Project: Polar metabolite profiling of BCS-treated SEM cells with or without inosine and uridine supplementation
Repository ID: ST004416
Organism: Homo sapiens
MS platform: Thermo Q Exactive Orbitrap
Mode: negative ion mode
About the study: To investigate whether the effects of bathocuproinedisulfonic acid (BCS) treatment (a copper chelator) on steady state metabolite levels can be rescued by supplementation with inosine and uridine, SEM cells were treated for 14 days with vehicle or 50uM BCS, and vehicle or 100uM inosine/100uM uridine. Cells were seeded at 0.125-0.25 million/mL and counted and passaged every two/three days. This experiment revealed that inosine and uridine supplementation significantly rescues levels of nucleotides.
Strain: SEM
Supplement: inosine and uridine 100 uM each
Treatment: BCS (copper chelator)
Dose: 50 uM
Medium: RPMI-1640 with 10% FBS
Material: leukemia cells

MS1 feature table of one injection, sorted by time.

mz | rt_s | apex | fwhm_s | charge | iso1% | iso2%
83.025 | 833 | 2.0e4 | 7 | - | - | -
150.003 | 835 | 2.8e4 | 19 | - | - | -
121.001 | 835 | 2.7e4 | 40 | - | - | -
164.029 | 835 | 2.6e4 | 17 | - | - | -
199.955 | 835 | 2.3e4 | 6 | - | - | -
395.000 | 836 | 3.2e4 | 18 | - | - | -
314.887 | 836 | 3.1e4 | 10 | - | - | -
222.983 | 836 | 2.9e4 | 6 | - | - | -
444.024 | 836 | 2.9e4 | 18 | - | - | -
210.983 | 836 | 2.9e4 | 27 | - | - | -
236.005 | 836 | 2.7e4 | 28 | - | - | -
135.047 | 836 | 2.6e4 | 43 | - | - | -
151.041 | 836 | 2.5e4 | 14 | - | - | -
163.075 | 837 | 1.1e5 | 143 | - | - | -
258.008 | 837 | 3.4e4 | 27 | - | - | -
215.014 | 837 | 2.7e4 | 18 | - | - | -
277.145 | 837 | 2.6e4 | 6 | - | - | -
135.058 | 837 | 2.4e4 | 7 | - | - | -
88.040 | 837 | 2.3e4 | 22 | - | - | -
236.998 | 838 | 4.4e4 | 79 | - | - | -
169.989 | 838 | 3.3e4 | 32 | - | - | -
459.042 | 838 | 3.1e4 | 13 | - | - | -
281.248 | 838 | 2.8e4 | 13 | - | - | -
94.978 | 838 | 2.4e4 | 14 | - | - | -
213.085 | 838 | 2.3e4 | 7 | - | - | -
154.063 | 839 | 6.7e4 | 143 | - | - | -
127.041 | 839 | 2.9e4 | 47 | - | - | -
108.023 | 839 | 2.2e4 | 12 | - | - | -
183.114 | 840 | 1.0e6 | 25 | - | - | -
131.084 | 840 | 6.2e5 | 24 | 1 | 7 | -
235.079 | 840 | 9.1e4 | 29 | - | - | -
293.053 | 840 | 7.8e4 | 23 | - | - | -
156.079 | 840 | 7.1e4 | 21 | - | - | -
182.110 | 840 | 4.8e4 | 24 | - | - | -
211.061 | 840 | 3.3e4 | 22 | - | - | -
196.977 | 842 | 1.4e5 | 17 | - | - | -
178.061 | 842 | 1.1e5 | 24 | - | - | -
369.198 | 842 | 7.2e4 | 18 | - | - | -
170.981 | 842 | 3.0e4 | 25 | - | - | -
567.066 | 842 | 2.8e4 | 27 | - | - | -
163.016 | 842 | 2.7e4 | 11 | - | - | -
127.078 | 842 | 2.6e4 | 17 | - | - | -
139.011 | 842 | 2.5e4 | 60 | - | - | -
229.036 | 842 | 2.4e4 | 17 | - | - | -
303.062 | 842 | 2.4e4 | 17 | - | - | -
195.087 | 843 | 2.8e5 | 26 | - | - | -
245.087 | 843 | 4.6e4 | 23 | - | - | -
187.072 | 843 | 3.1e4 | 28 | - | - | -
123.021 | 843 | 2.8e4 | 47 | - | - | -
280.983 | 843 | 2.2e4 | 10 | - | - | -
201.041 | 843 | 2.2e4 | 19 | - | - | -
226.997 | 844 | 3.5e5 | 56 | - | - | -
138.095 | 844 | 1.9e5 | 23 | - | - | -
274.950 | 844 | 6.6e4 | 38 | - | - | -
278.999 | 844 | 6.5e4 | 134 | - | - | -
315.036 | 844 | 6.0e4 | 30 | - | - | -
118.024 | 844 | 2.5e4 | 14 | - | - | -
178.052 | 844 | 1.9e4 | 20 | - | - | -
442.932 | 845 | 1.0e5 | 25 | - | - | -
156.003 | 845 | 2.7e4 | 13 | - | - | -
129.021 | 846 | 1.6e6 | 23 | - | - | -
228.994 | 846 | 1.3e5 | 54 | - | - | -
134.896 | 846 | 9.4e4 | 40 | - | - | -
254.016 | 846 | 9.3e4 | 50 | - | - | -
205.095 | 846 | 9.3e4 | 29 | - | - | -
265.148 | 846 | 3.3e4 | 13 | - | - | -
314.006 | 846 | 2.9e4 | 85 | - | - | -
428.933 | 846 | 2.7e4 | 10 | - | - | -
182.994 | 846 | 2.7e4 | 13 | - | - | -
166.052 | 846 | 2.2e4 | 12 | - | - | -
208.987 | 848 | 8.9e4 | 33 | - | - | -
301.050 | 848 | 5.1e4 | 30 | - | - | -
379.206 | 848 | 4.8e4 | 17 | - | - | -
291.953 | 848 | 4.5e4 | 100 | - | - | -
174.103 | 848 | 3.9e4 | 25 | - | - | -
194.988 | 848 | 2.9e4 | 54 | - | - | -
153.993 | 848 | 2.4e4 | 18 | - | - | -
327.180 | 848 | 1.9e4 | 10 | - | - | -
562.971 | 849 | 4.1e4 | 38 | - | - | -
288.950 | 850 | 7.1e4 | 107 | - | - | -
136.893 | 850 | 4.8e4 | 25 | - | - | -
203.021 | 850 | 3.3e4 | 28 | - | - | -
263.041 | 850 | 3.3e4 | 13 | - | - | -
187.062 | 850 | 2.9e4 | 61 | - | - | -
465.052 | 850 | 2.7e4 | 26 | - | - | -
199.026 | 850 | 2.6e4 | 10 | - | - | -
260.918 | 850 | 2.5e4 | 13 | - | - | -
96.970 | 851 | 4.1e5 | 43 | - | - | -
244.987 | 851 | 2.3e4 | 6 | - | - | -
89.024 | 852 | 5.8e5 | 53 | - | - | -
277.056 | 852 | 1.9e5 | 17 | 1 | 15 | -
215.003 | 852 | 3.1e4 | 24 | - | - | -
256.940 | 852 | 2.8e4 | 8 | - | - | -
94.977 | 852 | 2.6e4 | 25 | - | - | -
108.023 | 852 | 2.5e4 | 22 | - | - | -
155.011 | 852 | 2.5e4 | 25 | - | - | -
164.029 | 852 | 2.4e4 | 7 | - | - | -
143.036 | 852 | 2.2e4 | 28 | - | - | -
116.930 | 854 | 5.5e5 | 66 | - | - | -
259.046 | 854 | 2.0e5 | 16 | 1 | 15 | -
